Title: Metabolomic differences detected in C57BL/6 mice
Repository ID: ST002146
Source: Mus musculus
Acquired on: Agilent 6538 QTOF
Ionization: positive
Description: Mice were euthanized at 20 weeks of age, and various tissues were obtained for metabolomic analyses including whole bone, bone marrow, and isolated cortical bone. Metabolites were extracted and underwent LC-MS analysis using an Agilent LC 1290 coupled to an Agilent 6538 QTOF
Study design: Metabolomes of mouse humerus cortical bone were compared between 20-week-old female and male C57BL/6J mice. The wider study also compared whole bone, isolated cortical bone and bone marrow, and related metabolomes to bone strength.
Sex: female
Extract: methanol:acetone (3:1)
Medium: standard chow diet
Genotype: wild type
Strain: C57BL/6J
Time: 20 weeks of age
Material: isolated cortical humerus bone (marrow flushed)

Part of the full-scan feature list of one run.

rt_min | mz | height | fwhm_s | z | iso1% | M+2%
2.48 | 539.836 | 2.2e3 | 19 | - | - | -
2.48 | 964.746 | 2.2e3 | 30 | - | - | -
2.48 | 168.133 | 2.1e3 | 16 | - | - | -
2.48 | 1134.704 | 1.8e3 | 10 | - | - | -
2.48 | 880.792 | 1.4e3 | 12 | - | - | -
2.48 | 1535.647 | 1.2e3 | 11 | - | - | -
2.50 | 923.781 | 6.7e3 | 12 | - | - | -
2.50 | 192.941 | 5.7e3 | 15 | - | - | -
2.50 | 1008.769 | 5.0e3 | 11 | - | - | -
2.50 | 1127.743 | 4.6e3 | 30 | - | - | -
2.50 | 277.917 | 4.2e3 | 14 | - | - | -
2.50 | 1144.732 | 4.2e3 | 12 | - | - | -
2.50 | 1195.728 | 3.7e3 | 30 | - | - | -
2.50 | 1263.711 | 3.2e3 | 31 | - | - | -
2.50 | 607.820 | 3.2e3 | 19 | - | - | -
2.50 | 227.158 | 2.9e3 | 90 | - | - | -
2.50 | 184.089 | 2.9e3 | 30 | - | - | -
2.50 | 462.264 | 2.9e3 | 8 | - | - | -
2.50 | 1416.667 | 2.5e3 | 12 | - | - | -
2.50 | 1365.681 | 2.5e3 | 11 | - | - | -
2.50 | 1484.659 | 2.1e3 | 25 | - | - | -
2.50 | 1501.648 | 2.1e3 | 12 | - | - | -
2.50 | 981.739 | 2.1e3 | 14 | - | - | -
2.50 | 727.824 | 2.1e3 | 19 | - | - | -
2.50 | 310.303 | 2.1e3 | 22 | - | - | -
2.50 | 624.811 | 2.0e3 | 10 | - | - | -
2.50 | 901.537 | 1.9e3 | 8 | - | - | -
2.50 | 318.884 | 1.8e3 | 20 | - | - | -
2.50 | 200.157 | 1.8e3 | 11 | - | - | -
2.50 | 1185.695 | 1.7e3 | 15 | - | - | -
2.50 | 659.835 | 1.7e3 | 19 | - | - | -
2.50 | 556.823 | 1.6e3 | 12 | - | - | -
2.50 | 1100.715 | 1.5e3 | 12 | - | - | -
2.50 | 1355.659 | 1.4e3 | 16 | - | - | -
2.52 | 110.093 | 4.6e3 | 23 | - | - | -
2.52 | 282.277 | 3.1e3 | 54 | - | - | -
2.52 | 1331.701 | 3.0e3 | 22 | - | - | -
2.52 | 743.795 | 2.9e3 | 33 | - | - | -
2.52 | 1382.690 | 2.8e3 | 30 | - | - | -
2.52 | 471.847 | 2.3e3 | 15 | - | - | -
